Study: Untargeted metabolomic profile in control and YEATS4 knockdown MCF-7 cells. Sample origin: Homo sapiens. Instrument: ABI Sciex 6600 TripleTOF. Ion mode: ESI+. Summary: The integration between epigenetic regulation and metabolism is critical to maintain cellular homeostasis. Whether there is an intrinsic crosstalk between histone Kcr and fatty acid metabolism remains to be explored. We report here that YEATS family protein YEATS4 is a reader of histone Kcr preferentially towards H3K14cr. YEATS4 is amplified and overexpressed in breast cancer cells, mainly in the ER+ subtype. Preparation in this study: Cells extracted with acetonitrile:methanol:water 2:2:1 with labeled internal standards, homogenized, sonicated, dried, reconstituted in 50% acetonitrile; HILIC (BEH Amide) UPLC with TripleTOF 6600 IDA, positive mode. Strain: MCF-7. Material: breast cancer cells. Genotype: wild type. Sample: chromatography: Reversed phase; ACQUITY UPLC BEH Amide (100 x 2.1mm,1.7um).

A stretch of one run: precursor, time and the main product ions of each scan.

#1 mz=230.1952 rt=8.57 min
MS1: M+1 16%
mzs = [42.907,44.052,51.927,55.058,58.064,70.067,71.051,72.082,73.029,82.067,84.083,86.098,93.123,98.102,100.080,124.080,142.090,144.109];
intensities = [4,4,4,4,4,11,7,4,4,24,100,4,4,20,9,9,96,9];

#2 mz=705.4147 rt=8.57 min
mzs = [63.937,70.067,72.082,84.085,86.100,102.054,104.054,129.108,132.996,136.082,142.083,212.842,364.059,378.308,412.829,439.791,526.336,532.509];
intensities = [40,60,100,40,40,40,40,40,40,40,40,40,40,40,40,40,40,40];

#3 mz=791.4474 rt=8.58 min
mzs = [57.985,70.068,91.020,280.890,490.533,523.291,577.633,578.136,589.229,638.730,654.148,673.524,702.966,714.203,714.320,740.323,786.424,791.441];
intensities = [30,30,30,30,30,30,30,30,30,30,30,30,30,30,30,30,30,100];

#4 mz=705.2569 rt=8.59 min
mzs = [70.067,72.083,84.043,86.099,102.056,104.057,106.057,129.106,149.084,157.066,200.051,201.132,210.122,211.117,217.093,229.126,260.114,395.873];
intensities = [96,100,46,83,46,29,29,79,46,29,29,29,29,29,29,29,46,46];

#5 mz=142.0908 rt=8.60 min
mzs = [40.048,41.038,42.035,43.006,44.052,45.035,45.981,54.033,55.055,56.986,59.909,67.060,69.048,83.061,96.043,100.076,110.843,137.845];
intensities = [43,43,43,43,100,43,43,50,50,100,50,50,100,50,50,50,50,50];

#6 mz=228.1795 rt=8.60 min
mzs = [43.054,44.051,58.064,59.904,69.023,70.067,72.085,73.071,78.985,82.072,83.063,84.084,86.098,91.060,93.052,94.066,95.069,95.916];
intensities = [50,50,50,50,50,100,50,50,100,50,100,50,100,50,50,50,100,50];

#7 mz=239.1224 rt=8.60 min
mzs = [41.041,45.036,45.941,59.048,60.043,67.054,72.082,75.963,98.976,119.087,121.081,136.939,138.970,148.041,165.070,166.105,178.098,193.123];
intensities = [11,11,11,11,11,23,23,11,100,23,23,23,23,23,23,23,23,23];

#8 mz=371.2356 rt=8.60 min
mzs = [57.071,71.089,83.050,84.081,101.064,111.047,128.080,129.060,130.996,133.081,136.066,139.042,219.008,243.171,276.916,281.055,308.215,340.924];
intensities = [17,26,17,17,96,56,9,100,9,9,17,9,17,17,17,17,17,17];

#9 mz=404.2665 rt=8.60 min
mzs = [72.083,112.051,125.852,142.949,187.114,188.133,259.190,280.139,281.055,302.324,310.727,314.945,316.161,329.926,333.143,342.865,369.247,387.241];
intensities = [29,100,29,29,29,29,43,29,29,29,29,29,43,29,29,29,29,58];

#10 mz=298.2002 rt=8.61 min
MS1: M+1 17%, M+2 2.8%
mzs = [136.067,165.098,166.100,178.100,193.115,194.101,195.128,239.118];
intensities = [7,13,19,22,100,9,5,70];

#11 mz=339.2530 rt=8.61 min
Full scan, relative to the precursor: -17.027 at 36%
mzs = [46.065,60.084,70.066,84.050,103.962,107.918,122.070,125.005,142.088,152.078,154.074,166.107,184.078,193.115,212.059,239.120,262.948,339.258];
intensities = [17,17,17,9,9,9,9,9,17,9,9,17,100,43,17,55,17,26];

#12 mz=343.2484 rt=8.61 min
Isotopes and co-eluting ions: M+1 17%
mzs = [58.067,60.083,70.069,84.084,98.029,100.077,120.877,122.913,128.075,129.103,156.067,172.950,183.122,184.080,215.148,225.123,240.243,266.169];
intensities = [29,16,21,87,11,100,5,5,87,11,21,11,11,11,31,11,16,16];

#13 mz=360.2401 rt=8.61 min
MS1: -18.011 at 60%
mzs = [72.085,85.028,97.033,116.056,122.832,126.880,127.040,135.987,143.819,145.023,185.082,186.082,214.959,243.103,254.122,272.129,343.206,344.682];
intensities = [67,100,67,67,33,33,33,33,33,33,67,100,100,67,67,67,67,67];

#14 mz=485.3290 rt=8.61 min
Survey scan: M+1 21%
mzs = [70.068,72.081,97.030,113.061,122.070,124.083,142.092,152.075,190.058,202.000,256.142,280.177,339.247,357.266,370.220,426.245,468.299,485.330];
intensities = [1,3,1,1,1,1,1,1,1,1,1,1,7,2,1,2,1,100];

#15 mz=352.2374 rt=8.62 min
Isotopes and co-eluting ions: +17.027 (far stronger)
mzs = [46.066,52.018,70.067,71.086,86.095,87.042,135.094,154.946,169.116,170.853,178.947,184.080,186.034,193.976,204.016,207.051,214.018,352.237];
intensities = [24,24,24,24,24,24,24,24,24,24,24,36,24,24,24,24,24,100];

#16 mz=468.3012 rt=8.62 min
mzs = [42.064,46.998,100.018,136.062,213.827,229.258,233.171,235.037,245.007,348.082,379.882,407.892,421.376,426.988,440.298,441.133,462.142,468.302];
intensities = [22,22,22,100,22,12,22,22,22,34,22,22,22,22,22,22,22,34];

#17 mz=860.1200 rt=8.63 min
mzs = [49.900,64.941,72.086,99.914,118.042,123.138,128.958,162.155,184.087,208.818,233.182,234.015,237.032,318.737,350.922,412.240,446.851,454.749];
intensities = [100,100,100,100,100,100,100,100,100,100,100,100,100,100,100,100,100,100];

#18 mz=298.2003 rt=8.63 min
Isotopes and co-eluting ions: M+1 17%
mzs = [136.062,136.931,148.092,165.096,166.103,178.104,193.115,194.097,195.130,239.123];
intensities = [10,4,4,17,26,24,100,12,8,88];

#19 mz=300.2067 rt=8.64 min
mzs = [45.037,57.069,84.082,86.098,89.061,95.089,97.102,116.076,116.863,122.083,136.062,154.123,168.107,193.112,194.119,195.120,239.120,241.131];
intensities = [24,24,24,24,62,24,24,24,24,24,24,24,37,87,37,37,100,49];

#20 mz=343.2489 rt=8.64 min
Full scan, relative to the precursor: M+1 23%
mzs = [58.067,60.082,70.068,84.084,85.884,100.077,101.112,113.057,128.074,129.106,138.058,156.069,172.950,215.148,240.239,242.166,266.158,343.246];
intensities = [34,7,7,27,4,22,4,4,50,4,4,16,7,15,7,5,7,100];

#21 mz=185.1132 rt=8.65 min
mzs = [45.034,56.051,58.066,60.083,67.055,70.067,71.075,72.078,84.082,85.067,87.101,98.081,98.986,102.971,105.116,125.002,126.008,167.075];
intensities = [9,8,100,10,23,33,10,19,59,6,82,20,59,6,7,52,36,6];

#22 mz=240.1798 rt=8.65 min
mzs = [45.035,57.069,58.066,69.072,71.093,73.030,84.081,89.067,98.088,98.986,110.087,118.923,124.041,125.005,126.088,128.107,138.968,180.981];
intensities = [40,40,60,40,40,100,60,40,40,40,40,40,79,60,40,40,79,60];

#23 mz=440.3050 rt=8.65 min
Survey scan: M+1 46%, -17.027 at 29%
mzs = [46.997,60.090,70.037,84.078,143.083,145.881,146.164,147.112,151.958,153.938,157.084,160.052,175.125,193.150,246.811,317.319,385.371,440.300];
intensities = [20,20,20,20,20,10,10,20,10,10,10,10,20,20,20,20,20,100];

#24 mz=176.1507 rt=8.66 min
mzs = [60.058,61.060,70.067,71.070,84.081,85.085,117.079,131.105];
intensities = [21,4,87,100,7,8,6,6];

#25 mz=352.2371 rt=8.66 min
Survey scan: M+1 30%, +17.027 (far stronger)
mzs = [46.069,59.048,60.083,70.069,71.070,74.101,86.098,123.060,124.986,128.056,129.105,130.068,136.061,186.024,202.106,243.052,334.190,352.239];
intensities = [21,21,21,21,42,21,21,10,10,10,10,10,10,21,21,21,21,100];

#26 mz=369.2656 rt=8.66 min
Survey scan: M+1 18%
mzs = [58.066,70.067,84.082,116.111,128.108,144.106,226.157,241.165,258.195,296.200,324.203,369.266];
intensities = [4,1,18,2,2,2,1,13,1,1,2,100];

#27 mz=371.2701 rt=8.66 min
mzs = [57.072,58.070,59.050,70.064,71.090,80.109,83.057,84.082,101.059,111.046,112.088,117.111,129.055,241.163,242.172,243.173,369.263,371.272];
intensities = [4,4,4,4,4,4,4,22,9,21,4,4,20,16,5,9,80,100];

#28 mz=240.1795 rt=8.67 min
mzs = [41.043,45.034,58.065,64.997,73.030,84.082,85.085,89.064,90.875,98.976,99.974,106.076,112.077,119.972,124.042,138.966,180.981,240.182];
intensities = [40,60,40,40,100,40,40,60,40,100,40,40,40,40,80,60,100,100];

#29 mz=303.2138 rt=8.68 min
mzs = [48.995,61.892,70.067,72.086,84.082,94.999,108.121,115.088,120.057,128.112,129.105,182.966,185.067,215.111,240.106,241.115,242.930,285.113];
intensities = [33,33,33,33,65,33,33,33,49,33,33,49,49,49,91,100,49,49];

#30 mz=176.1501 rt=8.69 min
mzs = [60.056,70.067,71.069,73.086,84.082,85.088,117.079,131.102];
intensities = [19,82,100,5,6,13,6,6];

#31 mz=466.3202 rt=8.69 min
mzs = [62.048,70.065,71.069,72.083,78.016,84.087,92.875,98.063,103.899,118.845,152.056,179.116,200.943,216.989,223.141,240.753,247.103,466.318];
intensities = [7,15,15,7,7,7,7,7,7,7,7,7,11,7,11,7,7,100];

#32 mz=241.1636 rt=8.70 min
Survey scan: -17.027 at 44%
mzs = [98.978];
intensities = [100];

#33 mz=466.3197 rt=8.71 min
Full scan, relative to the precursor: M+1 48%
mzs = [70.066,104.875,126.117,126.847,135.084,143.895,169.142,173.083,200.941,223.133,267.163,343.035,345.024,351.254,368.036,369.266,406.925,466.315];
intensities = [5,3,3,3,4,3,3,3,5,8,4,4,5,5,5,6,4,100];

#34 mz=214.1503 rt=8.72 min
mzs = [45.034,55.023,56.051,58.067,67.057,69.071,70.068,72.088,77.043,81.071,83.065,84.085,85.086,93.048,98.081,109.064,110.075,111.059];
intensities = [50,50,50,100,75,50,75,75,100,50,50,100,50,75,50,50,100,50];

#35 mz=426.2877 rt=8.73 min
mzs = [84.086,97.030,122.073,123.080,136.064,250.101,426.292];
intensities = [5,17,11,7,100,5,64];

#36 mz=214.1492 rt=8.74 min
mzs = [56.054,57.071,58.069,67.054,68.058,70.068,76.045,77.044,81.045,83.062,84.083,85.086,93.046,95.063,98.082,108.057,110.072,112.042];
intensities = [15,15,61,19,15,25,15,25,15,43,100,44,19,15,19,29,19,15];

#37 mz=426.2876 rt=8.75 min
mzs = [97.032,122.073,123.080,136.064,351.254,426.289];
intensities = [6,7,4,100,5,65];

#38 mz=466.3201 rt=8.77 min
mzs = [45.953,70.067,84.082,144.145,188.951,200.943,201.186,223.137,225.077,225.822,226.105,227.161,233.197,345.032,351.246,368.033,369.261,466.325];
intensities = [3,3,5,3,3,3,3,6,3,3,3,3,3,5,6,5,5,100];

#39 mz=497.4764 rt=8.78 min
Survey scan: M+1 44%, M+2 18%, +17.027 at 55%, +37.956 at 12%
mzs = [60.011,73.102,80.026,98.067,112.894,114.945,184.080,278.751,281.126,286.041,310.804,322.901,328.137,378.908,402.892,409.304,418.502,466.331];
intensities = [100,100,100,100,100,100,100,100,100,100,100,100,100,100,100,100,100,100];

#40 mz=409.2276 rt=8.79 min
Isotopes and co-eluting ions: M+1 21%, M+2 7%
mzs = [46.067,72.082,84.083,98.102,101.109,112.112,129.143,146.168,156.154,174.083,184.048,202.062,218.098,226.116,272.146,289.180,347.218,409.225];
intensities = [15,75,68,15,15,34,77,68,20,20,36,27,25,25,20,100,20,20];

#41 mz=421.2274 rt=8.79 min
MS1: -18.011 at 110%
mzs = [62.929,130.071,167.041,175.125,187.132,231.143,248.165,256.971,289.130,300.870,342.208,360.214,376.281,377.236,384.876,386.178,389.774,403.229];
intensities = [21,91,11,21,31,31,21,21,31,21,21,31,21,100,21,21,21,21];

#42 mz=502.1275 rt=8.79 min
mzs = [97.029,146.993,159.897,169.047,184.088,188.926,189.135,227.074,232.282,258.926,336.046,353.093,377.230,380.269,383.152,403.988,405.872,410.150];
intensities = [100,20,11,11,20,11,11,20,20,20,20,20,20,20,20,20,20,20];

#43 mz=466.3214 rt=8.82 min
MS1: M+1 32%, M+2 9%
mzs = [70.067,84.081,109.078,110.985,117.969,135.181,138.149,142.027,145.839,200.939,223.140,240.183,267.166,351.252,368.039,369.264,433.115,466.319];
intensities = [2,3,1,1,1,1,1,1,1,2,2,2,2,3,3,4,2,100];

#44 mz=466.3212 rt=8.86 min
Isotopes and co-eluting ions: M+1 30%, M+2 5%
mzs = [58.065,70.067,71.105,72.017,84.081,174.040,223.145,240.184,267.170,292.180,343.032,344.030,345.021,351.256,368.035,369.263,383.308,466.321];
intensities = [1,1,1,1,6,1,1,1,1,1,2,1,1,4,2,4,1,100];

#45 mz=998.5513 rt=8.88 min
mzs = [239.166,239.971,245.068,249.282,251.813,256.138,259.208,269.303,274.082,275.954,278.347,281.055,284.318,288.179,734.373,755.291,854.163,998.544];
intensities = [7,7,7,7,7,7,7,7,7,7,7,7,7,7,10,10,10,100];

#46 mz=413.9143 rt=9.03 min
mzs = [44.051,70.066,84.048,88.945,102.058,103.023,112.040,114.062,115.092,136.066,246.103,247.105,248.087,264.116,265.115,277.229,296.091,396.740];
intensities = [22,100,27,14,35,14,14,14,14,53,22,27,22,22,22,22,22,27];

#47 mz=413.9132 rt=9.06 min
mzs = [70.066,71.069,84.046,86.061,102.059,102.947,103.111,109.100,114.060,115.091,127.951,136.068,248.092,259.220,264.110,265.116,295.108,313.859];
intensities = [100,22,36,22,22,14,14,14,22,22,22,92,28,28,22,28,22,22];

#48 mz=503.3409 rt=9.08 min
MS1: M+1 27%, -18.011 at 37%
mzs = [91.916,102.042,122.087,126.032,130.951,131.888,133.060,134.045,136.069,138.953,140.993,147.066,157.045,165.172,228.180,354.080,375.245,503.337];
intensities = [6,6,4,4,4,4,4,4,4,6,4,4,4,4,6,10,8,100];

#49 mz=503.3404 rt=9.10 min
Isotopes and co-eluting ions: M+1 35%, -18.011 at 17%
mzs = [81.111,97.030,100.076,106.967,108.959,111.028,115.896,119.145,121.858,123.029,124.030,169.105,228.178,354.081,357.227,375.234,415.050,503.337];
intensities = [3,2,5,2,2,2,2,2,2,2,2,5,3,9,3,13,3,100];

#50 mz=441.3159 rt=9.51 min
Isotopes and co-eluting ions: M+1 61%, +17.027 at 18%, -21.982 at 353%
mzs = [97.033,102.074,111.044,122.070,122.912,124.902,130.049,151.898,166.208,179.161,184.775,188.797,190.060,225.102,226.008,273.113,315.170,361.102];
intensities = [50,50,50,50,50,79,50,50,50,50,50,50,50,100,50,100,79,79];

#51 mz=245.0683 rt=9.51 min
mzs = [45.037,56.890,70.067,77.065,80.051,86.950,96.982,104.947,107.092,110.910,139.137,142.033,184.095,192.959,197.114,201.228,210.101,216.081];
intensities = [100,100,100,100,100,100,100,100,100,100,100,100,100,100,100,100,100,100];

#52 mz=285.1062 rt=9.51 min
mzs = [43.020,44.901,53.995,83.043,85.065,93.057,95.051,123.050,141.082,174.133,182.115,189.059,193.995,195.869,203.084,211.090,212.063,267.094];
intensities = [50,50,50,50,50,50,50,50,50,50,50,50,50,50,50,50,50,100];

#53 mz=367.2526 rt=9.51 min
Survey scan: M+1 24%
mzs = [106.862,131.932,143.940,145.108,145.821,146.008,147.104,149.894,150.995,152.807,161.181,167.074,176.147,190.091,222.034,244.169,262.174,308.228];
intensities = [9,4,4,4,4,4,9,4,4,4,9,9,100,17,9,52,9,9];

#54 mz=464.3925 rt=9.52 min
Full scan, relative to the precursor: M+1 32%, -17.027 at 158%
mzs = [46.067,71.089,107.883,125.921,126.922,127.151,136.900,142.023,147.025,148.043,149.033,153.050,157.939,169.140,248.041,341.034,343.035,431.110];
intensities = [67,67,67,33,33,33,33,33,33,33,67,33,33,67,67,67,100,67];

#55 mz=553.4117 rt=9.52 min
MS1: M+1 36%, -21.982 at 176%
mzs = [139.926,173.002,174.139,175.084,178.795,180.839,181.159,187.139,190.215,195.123,200.167,203.954,313.197,334.733,337.087,440.224,516.932,553.414];
intensities = [36,18,18,18,18,18,18,18,18,18,18,18,100,36,36,36,36,53];

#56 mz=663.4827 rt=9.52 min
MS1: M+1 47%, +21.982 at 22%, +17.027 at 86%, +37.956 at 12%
mzs = [136.067,188.986,193.837,212.014,232.084,256.055,263.090,314.262,328.356,359.096,428.055,495.288,524.085,542.083,551.360,585.027,607.417,663.491];
intensities = [10,5,5,10,10,10,5,10,10,10,44,20,29,20,57,10,100,100];

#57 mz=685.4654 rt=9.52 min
mzs = [219.048,253.218,260.813,263.304,264.763,290.862,341.015,355.081,393.116,415.047,429.096,430.098,486.377,542.090,551.373,607.413,663.498,685.470];
intensities = [7,7,7,7,7,14,14,14,14,14,20,34,14,14,14,20,20,100];

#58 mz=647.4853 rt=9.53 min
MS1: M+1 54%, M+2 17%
mzs = [183.847,187.013,250.021,251.900,281.783,297.823,298.272,325.748,339.955,438.198,441.307,449.833,456.510,469.666,549.955,557.568,569.927,647.476];
intensities = [6,6,6,6,3,6,6,6,6,6,6,6,6,6,6,6,6,100];

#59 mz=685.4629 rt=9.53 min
mzs = [158.880,281.071,284.190,323.257,341.041,342.028,355.086,356.096,383.413,429.090,430.110,450.033,506.843,516.069,548.631,577.707,647.483,685.463];
intensities = [6,6,6,6,6,6,6,13,6,19,16,6,6,6,6,6,10,100];

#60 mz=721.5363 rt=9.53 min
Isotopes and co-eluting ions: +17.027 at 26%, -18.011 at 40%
mzs = [59.062,157.051,191.158,207.980,215.012,233.167,259.747,265.741,303.702,388.102,507.545,515.463,546.628,607.784,614.831,685.448,707.833,719.950];
intensities = [100,40,40,20,40,40,20,20,40,40,40,40,40,40,40,60,40,40];

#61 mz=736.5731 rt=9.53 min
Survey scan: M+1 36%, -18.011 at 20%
mzs = [74.097,116.091,126.998,149.187,153.191,162.192,185.873,204.036,209.828,264.793,363.997,380.663,386.034,459.361,466.752,482.301,483.830,504.529];
intensities = [100,67,67,100,67,67,67,67,67,67,67,67,67,67,67,67,67,67];

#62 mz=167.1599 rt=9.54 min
mzs = [40.022,66.035,70.067,70.900,71.894,72.082,73.060,82.898,94.040,95.054,113.002,121.035,122.066,135.092,139.044,150.054,152.102,167.157];
intensities = [43,50,43,43,43,43,43,50,100,50,50,50,50,50,50,50,50,100];

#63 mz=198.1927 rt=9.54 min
mzs = [55.035,60.978,71.956,73.979,79.053,81.059,95.089,96.050,98.982,107.035,117.055,120.956,132.904,134.145,138.966,156.036,171.021,175.793];
intensities = [33,33,33,33,33,33,67,33,100,33,33,33,29,29,100,33,33,33];

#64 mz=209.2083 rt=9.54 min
mzs = [43.025,69.053,78.930,81.072,88.032,93.883,98.965,124.078,137.076,151.075,153.144,155.904,164.153,166.827,170.844,177.212,193.147,194.154];
intensities = [25,25,25,25,25,25,25,25,25,25,25,25,25,25,25,25,75,100];

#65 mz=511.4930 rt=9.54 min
mzs = [50.905,71.092,81.013,120.839,130.102,143.897,173.057,174.115,181.087,187.900,192.842,193.221,194.146,194.977,195.779,203.796,209.196,223.877];
intensities = [50,50,50,50,50,50,50,50,50,50,50,100,50,50,50,50,50,50];

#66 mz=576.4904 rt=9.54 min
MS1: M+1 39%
mzs = [41.977,60.070,78.034,105.004,114.901,123.015,136.036,139.949,142.902,145.840,147.898,154.048,157.079,203.872,273.197,280.088,345.230,498.738];
intensities = [25,25,25,25,25,25,25,25,25,25,25,25,25,25,50,50,100,50];

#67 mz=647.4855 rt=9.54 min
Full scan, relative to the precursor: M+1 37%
mzs = [58.968,67.911,74.085,78.108,115.050,139.956,141.899,155.067,156.956,162.859,190.242,212.787,214.271,310.281,313.983,430.346,616.473,647.480];
intensities = [5,5,5,5,5,5,5,5,5,5,5,5,5,5,5,10,10,100];

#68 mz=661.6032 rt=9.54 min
mzs = [52.965,55.051,108.140,116.935,120.946,132.869,165.888,169.060,228.748,260.847,289.168,290.197,318.148,323.394,327.936,351.787,396.005,647.495];
intensities = [25,25,25,25,25,25,50,25,25,25,25,25,25,25,25,25,25,100];

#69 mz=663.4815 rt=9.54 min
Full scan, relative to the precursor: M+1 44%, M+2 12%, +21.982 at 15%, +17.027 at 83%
mzs = [40.917,43.004,125.975,151.886,169.876,178.988,251.169,259.960,418.913,428.055,495.288,542.077,551.357,570.142,605.510,607.414,655.202,661.592];
intensities = [5,5,5,5,5,5,5,5,10,15,25,10,48,10,10,100,10,10];

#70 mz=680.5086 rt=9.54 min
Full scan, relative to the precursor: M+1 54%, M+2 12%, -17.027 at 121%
mzs = [495.282,551.347,607.407,663.488];
intensities = [6,15,37,100];

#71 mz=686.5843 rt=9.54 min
mzs = [55.978,88.095,114.109,122.052,149.084,151.114,159.949,196.886,281.873,291.709,293.320,295.942,320.665,326.909,338.893,431.099,607.410,663.481];
intensities = [16,16,16,16,16,16,16,16,16,16,16,16,16,16,16,31,63,100];

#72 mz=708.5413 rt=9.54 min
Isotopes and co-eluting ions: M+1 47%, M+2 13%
mzs = [46.067,551.347,607.417,663.477,708.540];
intensities = [5,7,29,100,16];

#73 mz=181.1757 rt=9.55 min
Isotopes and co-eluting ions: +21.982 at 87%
mzs = [52.976,54.986,71.959,78.063,89.062,95.066,96.070,96.998,98.982,107.038,120.998,124.113,125.111,126.003,127.143,137.068,138.953,181.176];
intensities = [6,11,6,6,11,6,6,11,100,6,6,17,6,5,5,6,6,23];

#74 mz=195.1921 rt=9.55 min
mzs = [71.093,78.066,83.048,95.066,98.978,121.111,124.114,125.070,126.043,130.130,137.056,138.123,139.130,149.112,154.073,169.854,178.147,180.169];
intensities = [50,50,50,50,100,50,50,50,50,50,50,100,50,50,50,50,50,100];
